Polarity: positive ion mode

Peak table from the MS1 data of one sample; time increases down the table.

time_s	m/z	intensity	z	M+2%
397	310.309	2.8e3	-	-
397	273.917	2.7e3	-	-
397	482.235	8.2e3	-	-
397	565.254	5.4e3	1	-
397	520.236	4.3e3	1	47
397	483.289	3.8e3	-	-
397	441.211	3.4e3	-	-
397	632.217	3.0e3	1	-
397	413.269	2.9e3	-	-
397	258.130	2.7e3	-	-
398	261.127	2.6e3	-	-
398	257.979	2.5e3	-	-
398	530.358	4.6e3	1	-
398	603.531	3.2e3	1	-
398	273.914	3.1e3	-	-
398	273.667	6.1e3	2	-
398	354.288	2.9e3	-	-
398	297.243	2.6e3	-	-
399	293.662	9.2e3	2	-
399	570.352	9.1e3	1	-
399	239.969	7.4e3	-	-
399	780.516	6.0e3	-	-
399	414.357	1.5e4	1	-
399	440.411	1.3e4	1	-
399	272.936	5.6e3	-	-
399	253.633	5.1e3	2	-
399	490.287	4.9e3	1	-
399	229.139	3.5e3	-	-
399	126.989	3.4e3	-	-
399	82.014	3.2e3	-	-
400	165.988	6.0e3	-	-
400	343.286	3.6e3	-	-
400	297.239	3.5e3	-	-
400	736.481	7.8e3	1	12
400	341.266	3.3e3	-	-
401	274.656	1.1e4	2	-
401	272.933	5.7e3	-	-
401	309.279	1.5e4	1	-
401	594.306	3.7e3	-	-
402	282.903	3.5e3	-	-
402	280.160	2.7e3	-	-
402	528.307	2.9e3	-	-
402	692.457	7.2e3	1	10
402	389.221	4.7e3	-	-
403	151.096	1.0e4	-	-
403	343.225	9.0e3	1	-
403	394.351	4.7e3	1	-
403	311.277	4.3e3	1	-
403	267.250	4.1e3	1	-
403	345.195	3.8e3	1	-
403	722.504	3.4e3	1	-
403	366.321	3.1e3	1	-
403	228.233	1.0e4	-	-
404	360.361	6.1e3	1	-
404	678.477	4.7e3	1	-
404	705.588	2.7e3	-	-
404	464.536	2.6e3	-	-
404	609.342	3.1e3	1	-
404	482.235	2.8e3	-	-
404	452.313	2.0e4	1	4
404	648.433	6.5e3	1	-
404	542.439	5.3e3	1	-
405	471.334	2.7e3	-	-
405	634.449	6.6e3	1	-
405	229.142	3.6e3	-	-
405	256.955	2.9e3	-	-
406	604.405	5.8e3	1	-
406	217.104	5.5e3	-	-
406	426.356	7.4e3	-	-
407	494.321	1.6e4	1	-
407	590.425	7.9e3	1	-
407	217.107	5.3e3	-	-
407	239.966	7.6e3	-	-
407	166.108	2.5e3	-	-
408	677.340	1.1e4	1	17
408	546.399	7.6e3	-	-
408	394.271	1.7e4	1	-
408	536.370	1.2e4	-	-
408	372.283	4.4e3	1	-
408	490.330	1.9e4	1	5
408	560.380	4.5e3	1	-
409	502.374	5.1e3	-	-
409	421.271	1.4e4	-	-
409	458.347	3.0e3	1	-
409	355.283	3.0e3	-	-
409	226.157	2.9e3	-	-
410	362.241	4.4e3	-	-
410	229.139	4.1e3	-	-
410	419.275	5.4e3	1	-
410	272.936	4.8e3	-	-
410	463.302	4.0e3	-	-
410	282.903	3.4e3	-	-
410	375.250	6.0e3	1	-
410	229.142	4.1e3	-	-
410	422.276	3.1e3	-	-
411	474.295	5.6e3	1	-
411	437.197	3.4e3	-	-
411	472.399	9.0e3	1	-
411	217.107	5.0e3	-	-
411	272.933	4.6e3	-	-
411	245.635	4.6e3	-	-
411	516.354	4.1e3	1	-
411	574.387	3.2e3	1	-
412	360.361	1.8e4	1	-
412	324.289	5.0e3	1	-
412	346.269	4.0e3	-	-
413	520.273	7.6e3	1	-
413	477.226	4.4e3	-	-
413	391.282	3.0e3	-	-
413	504.307	1.7e4	-	-
413	505.225	5.7e3	-	-
413	752.526	3.1e3	-	-
413	256.958	2.5e3	-	-
413	260.641	1.1e4	-	-
413	369.128	2.8e3	1	-
413	566.272	2.5e3	1	-
414	256.954	2.6e3	-	-
414	440.373	4.5e3	1	-
414	273.914	3.6e3	-	-
415	104.107	2.0e4	1	-
415	281.662	1.4e4	-	-
415	608.323	5.3e3	-	-
415	82.018	2.8e3	-	-
415	323.638	2.5e3	-	-
415	788.612	4.0e3	-	-
415	239.966	6.5e3	-	-
416	476.368	3.2e3	-	-
416	282.903	3.1e3	-	-
416	400.272	5.9e3	-	-
416	362.237	3.8e3	-	-
417	261.130	3.9e3	-	-
417	273.917	3.8e3	-	-
417	125.086	5.3e3	-	-
417	312.362	8.0e3	1	-
417	115.963	5.3e3	-	-
417	479.331	2.7e3	-	-
418	413.271	4.5e3	-	-
418	117.959	2.6e3	-	-
418	166.106	2.5e3	-	-
418	400.379	1.2e4	1	-
418	337.104	3.7e3	-	-
418	124.958	2.9e3	-	-
419	478.328	1.1e4	-	-
419	309.204	8.2e3	1	-
419	217.104	5.8e3	-	-
419	266.935	2.6e3	-	-
419	297.240	4.2e3	-	-
420	437.193	3.7e3	-	-
420	508.339	3.3e3	-	-
420	321.238	2.8e3	-	-
420	644.492	2.8e3	1	-
420	441.186	5.0e3	-	-
420	516.355	3.1e3	-	-
421	101.951	9.8e3	-	-
421	231.909	8.6e3	-	-
421	151.035	6.6e3	-	-
421	319.197	6.6e3	-	-
421	280.098	6.1e3	-	-
421	780.549	2.1e4	1	-
421	426.215	1.6e4	-	-
421	448.290	7.0e3	-	-
421	804.548	5.5e3	1	-
421	752.519	4.5e3	1	-
421	589.175	3.9e3	1	-
421	258.130	3.8e3	-	-
421	403.233	3.0e3	-	-
421	518.254	1.4e4	1	-
421	867.542	1.3e4	1	9
421	588.254	7.7e3	-	-
421	302.615	6.9e3	-	-
421	583.265	6.9e3	-	-
421	290.140	6.1e3	-	-
421	798.537	6.0e3	1	-
421	512.283	4.8e3	2	-
421	640.426	4.3e3	2	-
421	579.272	4.0e3	-	-
421	832.578	3.9e3	1	-
421	605.249	3.4e3	-	-
421	611.923	3.4e3	2	-
421	650.228	3.2e3	-	-
421	577.246	3.1e3	-	-
421	760.934	3.1e3	-	-
421	893.553	3.0e3	-	-
421	573.200	3.0e3	-	-
421	811.601	3.0e3	-	-
421	531.255	2.8e3	-	-
421	865.522	2.7e3	1	-
421	778.534	2.6e3	-	-
421	754.537	2.6e3	-	-
422	310.309	2.0e4	1	-
422	963.638	1.5e4	1	14
422	504.533	1.0e4	-	-
422	588.260	7.9e3	-	-
422	500.243	7.9e3	-	-
422	261.650	6.0e3	-	-
422	985.612	6.0e3	1	26
422	279.612	4.6e3	-	-
422	493.811	4.0e3	-	-
422	620.198	3.3e3	1	86
422	495.239	2.9e3	-	-
422	600.468	2.8e3	-	-
422	940.533	2.7e3	1	-
422	367.184	2.5e3	-	-
422	273.163	9.2e3	-	-
422	483.945	6.8e3	-	-
422	529.252	5.1e3	2	-
422	464.532	4.1e3	-	-
422	271.984	3.6e3	-	-
422	270.622	2.6e3	-	-
422	530.255	3.6e3	2	-
422	459.220	2.8e3	-	-
422	781.955	2.6e3	2	-
423	514.332	8.5e3	2	-
423	531.308	6.6e3	2	-
423	177.957	3.7e3	-	-
423	542.289	2.6e3	2	-
423	546.774	1.5e4	-	-
423	530.378	1.5e4	-	-
423	646.277	1.4e4	1	21
423	541.292	7.2e3	2	-
423	556.445	3.4e3	-	-
423	533.804	2.6e3	2	-
423	526.023	1.6e4	-	-
423	370.365	8.8e3	1	-
423	184.072	8.8e3	-	-
423	294.187	5.8e3	2	-
423	311.162	4.6e3	-	-
423	291.646	3.7e3	-	-
423	491.795	3.2e3	2	-
423	333.622	2.6e3	-	-
424	592.346	8.2e3	1	20
424	626.302	7.0e3	-	-
424	552.329	4.9e3	2	-
424	554.332	4.8e3	2	-
424	535.358	4.7e3	1	-
424	303.193	4.6e3	2	-
424	283.175	3.5e3	-	-
424	323.638	1.4e4	2	-
424	625.313	1.2e4	-	-
424	614.336	7.1e3	1	-
424	332.627	6.2e3	2	-
424	630.303	4.2e3	-	-
424	661.448	3.5e3	2	-
424	467.298	2.6e3	-	-
424	735.416	1.2e4	1	10
424	315.649	5.1e3	2	-
424	475.280	3.8e3	-	-
425	512.416	4.8e3	1	-
425	442.389	6.2e3	1	-
425	473.345	2.6e3	-	-
425	355.282	1.1e4	1	-
425	468.442	7.2e3	1	-
425	473.355	2.8e3	-	-
426	486.453	2.8e3	-	-
426	282.907	2.6e3	-	-
426	396.382	6.0e3	1	-
426	184.003	5.6e3	-	-
426	429.319	4.6e3	1	-
427	229.142	4.0e3	-	-
427	165.989	7.2e3	-	-
427	125.086	5.6e3	-	-
427	385.290	4.8e3	-	-
427	239.966	4.3e3	-	-
427	372.275	3.4e3	-	-
427	273.914	3.6e3	-	-
427	280.263	3.3e3	1	-
427	363.310	3.2e3	-	-
428	217.104	5.9e3	-	-
428	297.239	5.6e3	1	-
428	570.469	4.8e3	1	-
428	441.298	3.3e3	-	-
428	530.321	1.3e4	1	-
428	341.266	8.0e3	1	-
428	367.321	4.6e3	1	-
428	490.331	4.4e3	1	-
428	503.244	3.1e3	-	-
428	280.098	2.8e3	-	-
428	198.940	2.7e3	-	-
428	273.646	4.9e3	-	-
428	359.242	2.5e3	-	-
428	724.530	3.4e3	-	-
429	425.266	1.9e4	-	-
429	403.282	8.1e3	1	-
429	184.111	3.9e3	-	-
429	398.762	3.4e3	-	-
429	221.120	3.3e3	2	-
429	634.336	2.5e3	-	-
429	572.368	1.5e4	1	-
429	294.671	8.7e3	2	-
429	371.766	5.8e3	-	-
429	311.255	4.6e3	1	-
429	237.219	3.2e3	-	-
429	329.267	3.0e3	1	-
429	400.272	6.1e3	-	-
429	169.046	2.6e3	-	-
429	238.943	2.5e3	-	-
430	516.382	2.8e3	1	-
430	225.911	7.8e3	-	-
430	413.265	5.0e3	-	-
430	399.769	1.5e4	-	-
430	844.532	3.0e3	1	-
430	232.890	2.8e3	-	-
431	125.083	5.8e3	-	-
431	357.137	3.0e3	-	-
431	125.086	6.2e3	-	-
431	450.292	4.2e3	-	-
431	412.777	4.1e3	-	-
431	167.986	2.9e3	-	-
432	229.139	4.1e3	-	-
432	564.261	5.1e3	-	-
432	471.137	3.8e3	-	-
432	425.214	2.5e3	-	-
433	325.200	8.5e3	1	28
433	409.168	5.3e3	-	-
433	282.635	4.6e3	2	-
433	267.210	3.4e3	-	-
433	359.151	1.5e4	1	-
433	285.221	9.6e3	-	-
433	548.295	8.2e3	1	-
433	347.196	3.9e3	-	-
433	527.318	7.7e3	-	-
433	357.142	3.7e3	1	-
433	461.234	1.5e4	1	-
433	751.394	1.1e4	1	-
433	484.249	7.4e3	-	-
433	300.289	5.8e3	-	-
433	312.326	5.7e3	1	-
433	752.528	5.6e3	-	-
433	261.646	4.0e3	-	-
433	392.289	3.7e3	-	-
433	632.430	3.7e3	2	-
433	778.536	3.0e3	-	-
433	460.266	2.6e3	-	-
433	422.731	2.6e3	-	-
433	805.549	2.5e3	-	-
434	294.315	1.9e4	1	-
434	445.269	9.6e3	1	-
434	485.303	7.9e3	2	-
434	466.832	5.5e3	-	-
434	534.305	5.5e3	1	22
434	572.261	4.9e3	-	-
434	807.580	3.0e3	-	-
434	280.095	2.9e3	-	-
434	754.537	2.7e3	-	-
434	969.590	2.6e3	1	-
434	522.248	1.2e4	1	40
434	448.316	4.8e3	-	-
434	567.269	4.4e3	1	-
434	502.259	4.3e3	1	-
434	463.265	2.5e3	-	-
434	530.359	7.7e3	1	-
434	282.140	2.9e3	-	-
434	768.564	2.6e3	-	-
435	733.403	7.4e3	1	-
435	401.267	5.9e3	1	-
435	258.130	3.5e3	-	-
435	604.426	3.1e3	-	-
435	767.399	3.1e3	1	-
435	388.392	6.1e3	1	-
435	229.142	4.5e3	-	-
435	274.673	3.0e3	-	-
435	209.121	2.9e3	-	-
435	379.284	5.9e3	-	-
435	374.301	4.0e3	1	-
435	239.966	2.7e3	-	-
436	486.111	1.3e4	-	-
436	445.117	5.6e3	1	34
436	282.281	4.5e3	-	-
436	124.958	2.7e3	-	-
436	429.088	2.6e3	-	-
436	501.085	2.7e3	1	35
437	217.104	6.2e3	-	-
437	317.182	5.8e3	-	-
438	335.154	3.9e3	-	-
438	516.382	2.8e3	-	-
438	239.966	3.1e3	-	-
438	751.412	1.0e4	1	-
439	372.272	2.8e3	-	-
439	514.327	8.7e3	-	-
439	516.393	2.7e3	-	-
439	515.352	2.6e3	-	-
440	534.354	1.2e4	1	-
440	319.195	4.2e3	1	-
440	145.954	3.3e3	-	-
440	280.098	3.1e3	-	-
440	197.621	2.9e3	-	-
440	377.265	1.5e4	1	-
440	263.237	1.5e4	1	-
440	439.236	1.4e4	1	-
440	245.227	7.4e3	1	-
440	348.286	4.7e3	-	-
440	650.439	3.7e3	1	-
440	423.257	2.7e3	1	-
440	280.095	2.7e3	-	-
440	326.305	1.8e4	-	-
440	337.273	1.4e4	-	-
440	355.283	9.0e3	1	-
441	340.396	1.1e4	-	-
441	335.154	6.2e3	1	-
441	317.178	5.9e3	1	-
